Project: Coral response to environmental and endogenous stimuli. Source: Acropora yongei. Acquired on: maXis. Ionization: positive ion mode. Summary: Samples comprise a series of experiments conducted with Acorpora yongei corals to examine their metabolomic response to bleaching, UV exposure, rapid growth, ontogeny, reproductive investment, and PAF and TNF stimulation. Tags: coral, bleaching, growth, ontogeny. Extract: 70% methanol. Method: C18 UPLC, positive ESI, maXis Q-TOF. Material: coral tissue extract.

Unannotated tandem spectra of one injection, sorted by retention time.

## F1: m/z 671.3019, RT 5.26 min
145.102|0.627  153.057|0.865  154.130|0.776  158.971|0.746  173.122|1.000  185.129|0.880  201.119|0.672  239.184|0.761  253.102|0.627  277.137|0.731  311.187|0.806  313.237|0.731  339.202|0.672  367.894|0.686  375.868|0.776  407.855|0.731  417.176|0.746  437.227|0.761  438.209|0.836  444.212|0.627  454.998|0.851  486.045|0.731  504.996|0.627  510.278|0.940  515.913|0.761  533.500|0.821  534.051|0.940  537.239|1.000  539.284|0.657  600.808|0.627  605.447|0.776  638.313|0.865  666.970|0.686  667.361|0.776  668.312|0.672  669.317|0.746

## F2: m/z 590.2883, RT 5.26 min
104.109|0.369  106.051|0.256  107.086|0.160  133.065|0.164  140.119|0.174  149.099|0.167  164.113|0.150  173.020|0.150  179.166|0.174  184.075|1.000  185.074|0.352  186.072|0.154  195.139|0.191  260.062|0.154  261.150|0.154  277.097|0.184  288.921|0.167  331.262|0.345  332.265|0.273  341.284|0.188  369.162|0.205  379.213|0.160  395.487|0.164  397.226|0.177  405.296|0.287  418.290|0.160  419.300|0.232  423.225|0.177  424.323|0.164  429.216|0.157  429.983|0.167  458.307|0.167  465.234|0.154  477.266|0.164  503.274|0.355  588.363|0.287

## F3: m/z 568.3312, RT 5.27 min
98.072|0.197  104.111|0.216  107.980|0.174  125.055|0.161  137.061|0.193  181.084|0.167  195.131|0.164  231.137|0.164  253.104|0.157  257.091|0.157  267.098|0.210  278.942|0.177  279.002|0.184  295.148|0.167  307.174|0.157  327.139|0.174  331.096|0.328  331.122|0.167  341.203|0.200  363.225|0.161  379.209|0.157  391.232|0.184  398.850|0.164  426.783|0.180  426.836|0.171  442.248|1.000  443.245|0.403  444.267|0.190  446.850|0.164  460.311|0.193  482.799|0.171  499.048|0.213  508.208|0.187  534.336|0.164  552.335|0.161  552.410|0.197

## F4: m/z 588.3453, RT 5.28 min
98.987|0.175  104.110|0.350  105.109|0.314  123.049|0.199  125.004|0.157  133.085|0.160  166.069|0.178  175.111|0.163  184.075|1.000  185.140|0.172  191.969|0.148  203.145|0.163  229.992|0.193  231.167|0.172  237.099|0.145  240.917|0.145  248.990|0.169  258.104|0.258  260.055|0.178  293.145|0.193  307.159|0.202  324.190|0.178  330.267|0.169  331.266|0.169  347.262|0.145  347.974|0.255  369.349|0.148  373.122|0.184  382.935|0.160  405.301|0.392  407.308|0.273  434.729|0.157  438.872|0.187  503.274|0.148  529.279|0.148  570.374|0.181

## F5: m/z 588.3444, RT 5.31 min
95.049|0.118  104.106|0.236  105.112|0.105  133.104|0.127  184.075|1.000  185.077|0.101  224.063|0.114  258.126|0.101  260.054|0.114  277.183|0.103  281.136|0.122  289.209|0.120  297.079|0.109  299.957|0.140  323.184|0.099  330.115|0.148  332.273|0.103  361.179|0.144  363.198|0.118  364.124|0.124  369.973|0.142  391.133|0.129  400.258|0.118  405.304|0.112  414.197|0.105  424.889|0.103  439.368|0.105  444.363|0.107  485.266|0.112  489.763|0.109  503.288|0.152  512.906|0.157  536.883|0.116  561.322|0.112  570.352|0.109  585.269|0.118

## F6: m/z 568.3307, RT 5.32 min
104.108|0.189  124.047|0.182  132.102|0.213  169.086|0.172  179.110|0.186  194.092|0.149  211.097|0.193  239.058|0.199  265.143|0.169  266.142|0.233  268.127|0.155  291.158|0.159  295.162|0.172  306.150|0.203  327.164|0.159  331.106|0.162  339.088|0.152  343.183|0.193  353.157|0.203  361.212|0.196  369.100|0.152  379.922|0.176  383.227|0.152  389.144|0.176  395.233|0.189  402.203|0.162  436.224|0.179  442.243|1.000  442.326|0.152  443.084|0.196  469.105|0.176  484.370|0.199  525.234|0.152  553.214|0.196  565.296|0.166  565.347|0.155

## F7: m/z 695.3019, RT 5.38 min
123.047|0.527  195.100|0.742  203.145|0.763  208.102|0.516  222.120|0.505  260.177|0.430  269.145|0.634  278.899|0.494  319.105|0.505  319.222|0.527  321.034|0.484  350.235|0.656  351.212|0.581  356.148|0.591  364.223|0.538  377.220|0.494  383.676|0.623  421.135|0.623  457.106|0.484  465.218|0.441  478.890|0.484  485.734|0.581  512.231|0.462  524.187|0.473  533.271|1.000  534.270|0.527  539.266|0.441  549.262|0.527  551.274|0.494  561.355|0.623  563.282|0.441  578.847|0.623  607.289|0.559  612.731|0.742  693.247|0.559  693.392|0.989

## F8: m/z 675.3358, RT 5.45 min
105.072|0.177  109.102|0.242  119.084|0.285  121.101|0.187  131.085|0.184  133.101|0.310  135.119|0.180  145.051|0.167  145.102|0.249  147.117|0.381  149.097|0.150  149.132|0.158  159.116|0.176  161.133|0.437  163.062|0.429  163.111|0.144  163.148|0.252  173.135|0.376  175.148|0.597  185.132|0.150  213.164|0.154  215.181|0.494  229.160|0.145  229.194|0.321  231.211|0.154  239.181|0.407  240.181|0.160  241.199|0.437  242.199|0.157  257.191|0.293  259.207|1.000  260.209|0.152  277.218|0.183  333.245|0.170  351.255|0.539  495.292|0.176

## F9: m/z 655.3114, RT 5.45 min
95.049|0.252  97.026|0.298  99.042|0.407  105.069|0.222  107.052|0.225  107.086|0.394  119.085|0.328  120.089|0.219  121.065|0.271  121.103|0.331  127.039|1.000  129.050|0.288  133.101|0.338  145.053|0.679  145.100|0.556  147.120|0.344  149.098|0.387  155.083|0.351  161.137|0.533  175.152|0.632  185.132|0.281  187.121|0.381  187.159|0.268  239.176|0.242  241.192|0.338  245.155|0.238  257.186|0.387  259.201|0.394  307.215|0.391  319.662|0.248  331.226|0.523  333.245|0.560  334.250|0.232  493.286|0.377  534.561|0.248  653.358|0.258

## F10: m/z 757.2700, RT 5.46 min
124.051|0.126  169.088|0.162  239.141|0.118  265.014|0.123  270.164|0.139  293.059|0.241  309.045|0.165  321.049|0.720  321.084|0.118  322.061|0.233  339.063|0.421  364.048|0.181  365.064|0.152  377.163|0.139  381.071|0.188  382.198|0.157  395.213|0.147  399.080|0.191  437.094|0.492  437.176|0.131  455.109|1.000  456.118|0.364  457.111|0.456  473.113|0.178  533.255|0.123  537.244|0.126  569.281|0.131  594.192|0.131  625.152|0.152  706.275|0.131  711.285|0.160  712.301|0.254  713.317|0.209  714.309|0.157  715.305|0.128  737.381|0.152

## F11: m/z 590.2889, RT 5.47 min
106.049|0.064  147.114|0.082  148.120|0.042  173.022|0.136  175.149|0.203  175.171|0.044  177.161|0.067  179.143|0.053  184.076|0.109  224.037|0.047  233.187|0.067  244.172|0.042  260.051|0.066  289.215|0.109  290.217|0.059  291.229|0.071  319.230|0.059  331.263|0.235  335.227|0.048  347.257|0.044  349.278|0.193  350.279|0.057  361.274|0.049  370.281|0.042  387.291|0.057  405.299|1.000  406.303|0.316  406.357|0.059  407.302|0.066  418.294|0.142  435.181|0.042  444.279|0.046  467.186|0.047  468.252|0.045  503.279|0.059  576.345|0.062

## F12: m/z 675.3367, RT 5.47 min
97.030|0.232  113.097|0.212  122.104|0.251  127.084|0.232  133.067|0.225  133.101|0.424  139.077|0.296  143.088|0.248  145.099|0.286  147.118|0.360  149.130|0.379  161.133|0.875  163.062|0.598  164.066|0.228  173.130|0.473  175.150|0.858  176.153|0.302  185.128|0.296  197.134|0.338  199.152|0.315  213.165|0.447  214.172|0.244  215.182|0.669  229.193|0.582  230.203|0.280  232.212|0.309  241.196|0.633  257.189|0.405  259.207|0.907  260.211|0.415  277.218|0.688  333.177|0.241  349.234|0.267  351.255|0.546  569.771|0.225  673.335|1.000

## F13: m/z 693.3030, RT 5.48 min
141.093|0.984  175.149|1.000  197.118|0.842  201.128|0.825  207.996|0.619  214.163|0.857  215.178|0.746  241.192|0.889  255.155|0.825  256.116|0.778  259.208|0.635  274.081|0.635  309.140|0.889  347.169|0.651  351.166|0.921  351.247|0.825  352.267|0.857  353.194|0.571  369.085|0.730  371.218|0.603  379.252|0.842  439.944|0.651  461.135|0.937  464.200|0.571  464.235|0.984  479.878|0.873  486.953|0.778  493.727|0.969  500.809|0.571  571.344|0.571  578.775|0.603  598.951|0.825  613.267|0.746  655.818|0.588  670.980|0.889  690.246|0.778

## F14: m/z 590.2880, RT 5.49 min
107.051|0.036  137.101|0.037  145.100|0.043  147.116|0.093  173.022|0.155  175.149|0.069  184.075|0.166  185.074|0.055  205.164|0.037  260.058|0.053  287.239|0.040  289.217|0.160  319.240|0.047  320.222|0.063  331.264|0.163  332.268|0.109  349.274|0.127  350.275|0.062  369.270|0.038  375.109|0.038  375.167|0.037  375.289|0.049  387.292|0.044  388.286|0.045  405.300|1.000  405.362|0.065  406.304|0.192  407.302|0.060  417.286|0.041  418.291|0.038  423.309|0.055  426.076|0.037  435.107|0.039  468.264|0.082  485.261|0.056  503.278|0.104

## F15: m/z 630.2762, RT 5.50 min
122.036|0.135  151.113|0.147  153.052|0.138  208.001|1.000  208.996|0.138  209.091|0.190  227.047|0.171  243.178|0.138  256.126|0.141  263.197|0.226  276.127|0.165  278.039|0.138  282.035|0.202  293.213|0.183  314.101|0.150  319.222|0.156  345.270|0.199  361.225|0.162  362.899|0.162  377.286|0.162  378.172|0.174  405.303|0.297  406.313|0.245  418.807|0.138  439.185|0.141  442.298|0.150  445.295|0.297  446.299|0.232  447.318|0.138  525.230|0.138  525.267|0.257  541.255|0.147  547.235|0.138  569.278|0.226  591.044|0.153  612.298|0.263

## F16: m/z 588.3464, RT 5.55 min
106.051|0.116  165.137|0.107  173.022|0.150  179.142|0.150  184.075|1.000  186.015|0.111  205.161|0.096  217.159|0.099  242.044|0.102  243.041|0.110  260.053|0.161  263.203|0.161  265.053|0.093  280.093|0.122  289.220|0.178  301.217|0.099  303.265|0.093  331.263|0.680  332.271|0.226  349.269|0.288  357.652|0.091  369.287|0.138  375.286|0.159  387.289|0.135  405.299|0.999  406.301|0.342  418.296|0.193  424.321|0.113  485.270|0.183  486.269|0.135  491.148|0.099  502.838|0.093  503.275|0.819  504.284|0.237  504.339|0.094  511.375|0.099

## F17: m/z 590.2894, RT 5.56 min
104.107|0.304  106.051|0.119  125.003|0.056  133.101|0.125  147.120|0.078  173.023|0.218  175.027|0.058  175.151|0.103  179.145|0.076  184.073|0.472  189.167|0.056  242.042|0.152  245.155|0.056  258.107|0.056  260.055|0.137  273.218|0.057  303.269|0.075  331.264|0.648  331.321|0.076  332.264|0.256  349.278|0.124  350.279|0.062  369.279|0.063  387.288|0.182  388.311|0.075  405.302|1.000  406.304|0.340  418.299|0.120  423.308|0.162  468.255|0.172  485.268|0.286  486.264|0.190  503.279|0.778  504.281|0.231  505.299|0.076  572.292|0.090

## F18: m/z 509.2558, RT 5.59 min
113.068|0.788  179.071|0.538  201.083|0.588  205.119|0.750  217.044|0.538  231.098|0.737  235.084|0.788  249.085|0.550  252.172|0.638  259.074|0.613  288.918|0.600  298.100|0.725  303.168|0.538  311.113|0.763  314.838|0.538  325.169|0.625  340.163|0.588  343.323|0.712  344.072|0.625  347.232|0.575  361.176|0.500  366.826|0.638  384.085|0.600  388.881|0.588  391.249|0.663  393.183|0.675  403.478|0.763  405.327|0.575  411.117|0.563  417.834|0.825  420.303|0.575  434.178|0.613  493.342|1.000  503.271|0.500  507.235|0.875  507.374|0.563

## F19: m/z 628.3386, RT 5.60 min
104.108|0.327  125.060|0.178  201.927|0.149  205.093|0.142  267.121|0.208  270.174|0.191  275.159|0.178  287.253|0.178  295.155|0.142  301.034|0.139  303.248|0.155  350.198|0.149  357.193|0.201  367.142|0.172  385.080|0.178  405.343|0.158  405.772|0.149  408.828|0.162  420.899|0.145  427.303|0.317  430.945|0.139  450.007|0.155  453.225|0.155  525.094|0.195  525.259|0.284  525.308|0.155  526.256|0.165  537.243|0.178  541.324|0.142  545.211|0.149  551.280|0.231  553.272|0.165  569.282|1.000  570.281|0.284  573.664|0.145  612.291|0.399

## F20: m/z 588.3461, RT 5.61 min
104.107|0.340  124.998|0.075  125.100|0.062  131.089|0.069  137.092|0.062  159.111|0.071  171.122|0.079  173.024|0.063  181.106|0.067  184.076|1.000  195.133|0.062  199.147|0.063  209.140|0.064  219.134|0.075  258.119|0.079  283.153|0.063  290.158|0.088  299.114|0.069  313.875|0.079  331.268|0.119  332.267|0.065  335.225|0.064  337.123|0.065  387.329|0.065  405.297|0.103  405.884|0.068  418.301|0.086  428.128|0.085  457.860|0.064  464.021|0.082  485.276|0.094  503.275|0.111  525.208|0.071  525.879|0.064  532.342|0.064  570.355|0.192

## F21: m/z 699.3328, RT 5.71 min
107.970|0.829  149.129|0.566  151.072|0.539  161.131|0.566  171.142|0.526  181.082|0.553  205.087|0.895  219.131|0.513  221.118|0.698  233.041|0.763  248.162|0.526  267.215|0.908  285.192|0.631  295.152|0.566  311.107|0.723  320.151|0.539  348.676|1.000  353.154|0.631  364.987|0.723  367.213|0.526  367.253|0.816  379.186|0.513  409.211|0.526  441.298|0.566  449.248|0.566  501.189|0.566  515.278|0.566  533.291|0.631  534.277|0.592  537.304|0.592  538.827|0.698  553.262|0.579  571.687|0.605  584.809|0.658  613.736|0.618  639.309|0.658

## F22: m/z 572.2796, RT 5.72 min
109.100|0.684  117.077|0.516  119.086|0.516  127.040|0.526  137.092|0.621  139.073|0.631  171.113|0.579  173.015|1.000  184.015|0.811  209.129|0.547  212.156|0.526  213.183|0.621  228.985|0.568  237.228|0.589  238.099|0.653  243.054|0.631  244.209|0.526  269.096|0.621  299.200|0.589  308.183|0.526  311.145|0.568  313.142|0.547  322.870|0.674  331.241|0.748  337.121|0.547  344.143|0.674  345.185|0.674  381.850|0.716  411.164|0.769  421.157|0.705  422.187|0.631  423.459|0.758  431.313|0.568  464.137|0.579  485.817|0.589  515.276|0.663

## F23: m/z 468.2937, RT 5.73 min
104.108|0.168  106.067|0.184  106.110|0.140  123.116|0.178  125.098|0.153  137.131|0.174  143.034|0.134  149.097|0.187  151.118|0.168  163.067|0.174  173.081|0.212  179.916|0.134  184.075|1.000  185.077|0.184  239.120|0.140  258.110|0.134  264.124|0.140  265.033|0.140  265.105|0.178  271.005|0.156  278.135|0.168  281.935|0.168  293.131|0.168  321.184|0.146  334.865|0.143  335.222|0.181  345.861|0.218  347.225|0.140  372.350|0.131  374.023|0.143  394.237|0.137  406.269|0.143  417.224|0.150  433.287|0.159  449.302|0.134  466.287|0.174

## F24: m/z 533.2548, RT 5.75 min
139.077|0.845  150.012|0.663  152.111|0.806  165.124|0.585  184.120|0.779  191.104|0.741  203.062|0.585  205.113|0.676  217.124|0.598  251.127|0.870  259.070|0.728  260.209|0.753  266.900|0.715  274.058|0.585  285.236|0.741  321.170|0.663  323.149|0.753  333.131|0.858  341.166|0.715  349.226|0.702  352.003|0.974  354.209|0.611  358.138|0.806  362.205|0.715  373.238|0.676  377.181|0.715  378.350|0.636  379.345|0.715  384.015|0.649  386.472|0.715  405.159|0.702  477.323|0.676  479.312|0.663  516.261|0.598  521.579|1.000  531.290|0.715

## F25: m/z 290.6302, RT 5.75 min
91.052|0.480  98.985|0.927  104.108|0.439  105.069|0.439  110.976|0.423  117.998|0.667  130.027|0.521  141.022|0.463  156.036|0.553  158.044|0.650  162.948|1.000  171.035|0.447  175.109|0.561  181.029|0.480  183.031|0.488  184.078|0.634  185.080|0.488  186.083|0.496  187.040|0.537  192.953|0.455  195.910|0.463  197.048|0.447  210.965|0.447  211.064|0.439  212.068|0.471  216.981|0.521  240.103|0.886  250.973|0.447  251.149|0.553  251.913|0.528  252.100|0.455  254.120|0.602  255.028|0.431  264.056|0.471  283.086|0.488  288.266|0.488

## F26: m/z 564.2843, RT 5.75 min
109.099|0.079  119.088|0.076  121.104|0.067  129.058|0.123  131.090|0.197  146.982|1.000  147.113|0.074  149.136|0.072  159.116|0.062  169.099|0.069  173.134|0.065  189.166|0.069  193.087|0.075  201.165|0.071  203.018|0.067  217.094|0.064  237.096|0.084  240.104|0.075  252.144|0.068  257.197|0.075  265.098|0.065  267.014|0.072  268.091|0.082  335.227|0.062  359.260|0.253  360.265|0.130  361.264|0.066  381.241|0.241  382.245|0.228  390.256|0.075  451.777|0.090  505.234|0.938  506.233|0.183  507.235|0.115  508.315|0.067  514.228|0.071

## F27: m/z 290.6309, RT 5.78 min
90.976|0.294  95.090|0.323  112.991|0.333  116.982|0.265  117.032|0.319  117.066|0.265  125.000|0.579  135.079|0.265  137.012|0.274  160.122|0.284  161.973|0.319  162.949|0.476  165.032|0.353  166.064|0.446  166.089|0.299  166.973|0.255  168.106|0.407  168.961|0.270  171.022|0.323  180.955|0.289  181.025|0.245  184.074|1.000  185.080|0.348  192.953|0.255  198.972|0.250  210.978|0.260  222.087|0.299  226.016|0.255  240.100|0.976  241.102|0.260  243.063|0.309  248.940|0.260  249.075|0.240  254.996|0.265  271.169|0.294  282.145|0.309

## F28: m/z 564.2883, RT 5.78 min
117.066|0.129  119.086|0.120  129.048|0.117  145.100|0.124  146.982|1.000  149.121|0.131  162.105|0.146  178.057|0.120  179.073|0.160  188.144|0.122  202.060|0.157  204.045|0.129  210.079|0.144  215.049|0.126  216.163|0.417  217.998|0.117  234.130|0.140  239.049|0.164  251.132|0.151  258.878|0.131  264.065|0.124  289.134|0.133  293.138|0.124  307.225|0.137  319.228|0.137  329.121|0.146  333.236|0.117  359.258|0.439  381.240|0.557  505.089|0.140  505.232|0.829  506.229|0.395  507.233|0.180  549.256|0.151  561.301|0.144  561.426|0.126

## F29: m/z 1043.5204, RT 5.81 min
239.187|0.081  315.004|0.070  349.233|0.064  351.259|0.046  385.130|0.068  393.131|0.054  492.533|0.090  495.288|0.050  506.329|0.047  524.988|0.044  528.921|0.044  529.155|0.051  530.506|0.043  531.790|0.044  533.195|0.062  533.272|1.000  533.513|0.033  534.275|0.504  535.287|0.511  536.286|0.113  536.343|0.048  537.287|0.076  550.227|0.039  596.304|0.044  614.267|0.051  750.817|0.037  751.788|0.055  768.296|0.077  824.821|0.041  845.843|0.033  873.548|0.046  888.315|0.051  890.107|0.039  939.094|0.044  939.716|0.059  945.092|0.035

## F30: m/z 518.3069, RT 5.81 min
104.104|0.098  137.099|0.103  146.981|0.186  149.094|0.132  165.162|0.119  175.145|0.171  184.072|1.000  185.077|0.107  194.158|0.082  196.104|0.117  202.060|0.098  211.058|0.082  219.210|0.098  255.050|0.094  258.116|0.102  260.934|0.113  275.159|0.121  282.279|0.079  289.222|0.082  293.134|0.096  300.947|0.132  301.189|0.119  305.164|0.080  309.224|0.092  313.149|0.092  321.972|0.113  324.896|0.128  355.228|0.103  367.233|0.109  373.049|0.079  376.204|0.088  413.274|0.111  431.184|0.079  434.165|0.088  449.335|0.123  469.045|0.080

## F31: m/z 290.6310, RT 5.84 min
104.111|0.375  105.067|0.110  112.991|0.581  125.000|0.251  127.039|0.136  132.006|0.108  136.930|0.168  139.031|0.124  143.084|0.113  153.023|0.117  153.042|0.113  159.058|0.118  161.037|0.115  162.947|0.156  166.025|0.138  180.033|0.108  180.961|0.111  181.028|0.108  181.980|0.133  184.074|1.000  185.080|0.129  192.960|0.177  198.972|0.164  199.056|0.115  208.007|0.104  210.966|0.276  223.063|0.104  224.064|0.122  228.980|0.173  239.822|0.122  240.098|0.261  241.041|0.111  244.181|0.111  246.047|0.108  252.100|0.125  280.113|0.106

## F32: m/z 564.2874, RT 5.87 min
96.070|0.173  104.107|0.141  106.067|0.136  146.983|0.285  149.090|0.125  183.133|0.133  199.149|0.125  209.071|0.157  220.929|0.139  236.141|0.120  243.003|0.123  249.191|0.131  253.147|0.125  261.141|0.136  281.140|0.133  290.107|0.141  302.074|0.131  307.187|0.168  312.090|0.152  337.156|0.125  338.228|0.139  340.148|0.168  355.101|0.160  359.265|0.173  372.051|0.173  381.240|0.147  391.393|0.155  395.483|0.131  417.338|0.155  434.879|0.200  461.529|0.133  462.778|0.147  505.233|1.000  506.236|0.344  547.309|0.117  562.342|0.117

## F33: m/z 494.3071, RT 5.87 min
93.074|0.087  104.106|0.218  105.109|0.050  107.967|0.043  119.086|0.048  121.101|0.050  125.003|0.082  135.118|0.052  136.052|0.040  145.102|0.045  161.103|0.040  166.062|0.045  184.074|1.000  185.077|0.091  193.087|0.041  227.088|0.041  270.148|0.051  271.894|0.042  286.073|0.047  303.220|0.040  307.114|0.087  310.089|0.055  311.260|0.093  312.264|0.041  313.139|0.041  333.254|0.047  353.120|0.047  374.857|0.042  387.215|0.042  407.272|0.042  407.320|0.042  435.315|0.049  448.159|0.040  449.289|0.053  466.252|0.048  476.310|0.088

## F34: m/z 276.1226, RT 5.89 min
91.055|0.288  100.990|0.112  103.051|0.070  104.115|0.078  105.070|0.181  109.104|0.071  112.031|0.068  112.988|0.119  115.047|0.082  119.019|0.154  119.087|0.142  120.017|0.077  131.004|1.000  132.004|0.078  133.101|0.112  134.979|0.071  138.025|0.130  147.031|0.077  148.030|0.073  149.013|0.315  152.985|0.109  156.037|0.361  157.037|0.069  159.122|0.080  161.131|0.108  167.112|0.074  170.957|0.096  173.012|0.089  177.008|0.081  191.024|0.160  203.027|0.086  209.008|0.092  213.916|0.075  217.041|0.076  227.022|0.113  233.037|0.130

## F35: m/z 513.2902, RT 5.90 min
91.060|0.222  93.071|0.307  95.088|0.199  105.071|0.318  107.084|0.352  109.101|0.307  117.071|0.196  119.084|0.486  121.103|0.241  131.086|0.384  133.065|0.307  133.102|0.571  135.080|0.324  143.086|0.224  147.116|0.261  159.116|0.571  160.118|0.270  161.133|0.670  171.117|0.219  175.150|0.545  185.132|0.278  187.147|0.276  189.134|0.267  193.162|0.199  199.148|0.298  231.173|0.261  231.207|0.287  241.197|0.650  242.201|0.310  259.206|1.000  260.206|0.202  301.059|0.193  311.272|0.199  457.226|0.494  511.279|0.276  513.290|0.190

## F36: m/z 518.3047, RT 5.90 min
63.012|0.130  104.107|0.250  109.060|0.102  148.122|0.100  165.030|0.095  179.033|0.105  180.148|0.111  181.127|0.107  184.076|1.000  185.080|0.105  193.084|0.127  194.092|0.107  195.106|0.248  199.042|0.146  219.016|0.148  225.078|0.127  233.220|0.130  245.050|0.127  250.113|0.098  256.129|0.141  260.222|0.107  262.148|0.141  263.113|0.100  283.045|0.152  301.124|0.173  305.251|0.107  311.265|0.102  327.186|0.116  345.192|0.105  387.212|0.114  431.284|0.100  438.260|0.107  439.239|0.127  457.232|0.191  458.242|0.109  515.321|0.098

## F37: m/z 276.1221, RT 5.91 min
91.060|0.224  96.012|0.175  98.972|0.165  100.989|0.162  105.069|0.160  109.104|0.170  124.016|0.152  131.003|1.000  131.084|0.165  132.008|0.247  143.001|0.180  147.031|0.194  149.015|0.648  152.947|0.142  153.089|0.147  156.037|0.568  158.997|0.237  169.026|0.162  173.131|0.172  177.006|0.155  188.907|0.192  193.123|0.192  200.931|0.165  202.012|0.342  208.970|0.192  209.035|0.190  210.902|0.175  212.939|0.160  217.039|0.175  221.030|0.177  227.023|0.294  231.934|0.177  233.040|0.167  234.033|0.152  236.147|0.160  237.029|0.145

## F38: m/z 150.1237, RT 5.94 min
92.048|0.031  94.066|0.031  102.040|0.038  106.066|0.039  108.048|0.038  117.074|0.034  120.082|0.327  121.086|0.059  122.098|0.130  134.097|0.613  135.104|1.000  136.108|0.100  148.112|0.034

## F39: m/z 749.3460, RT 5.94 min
135.005|0.520  239.197|0.468  252.906|0.481  351.174|0.857  356.257|0.455  382.986|0.766  383.681|0.831  386.847|0.390  389.090|0.571  413.214|0.442  427.309|0.611  433.245|0.909  434.916|0.506  437.073|0.416  441.264|0.727  458.878|0.585  488.268|0.701  488.791|0.792  507.262|0.831  529.778|0.597  545.207|0.390  545.704|0.442  559.359|0.468  576.733|1.000  588.347|0.532  588.758|0.442  623.850|0.831  633.125|0.585  657.190|0.481  663.219|0.741  666.858|0.429  736.934|0.403  744.413|0.520  747.384|0.416  747.425|0.650  747.463|0.506

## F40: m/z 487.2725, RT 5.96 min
107.090|1.000  109.068|0.706  123.045|0.840  123.083|0.706  123.116|0.773  125.102|0.813  131.100|0.826  133.109|0.640  140.121|0.973  146.109|0.680  161.035|0.667  166.097|0.866  171.056|0.733  175.106|0.773  184.066|0.853  185.046|0.720  189.164|0.653  203.066|0.667  217.194|0.706  235.210|0.853  252.128|0.693  255.130|0.893  259.078|0.720  293.152|0.746  303.886|0.693  319.176|0.746  329.122|0.693  332.826|0.760  348.896|0.680  359.174|0.746  375.229|0.706  379.059|0.720  396.858|0.653  411.149|0.680  413.934|0.773  432.798|0.693
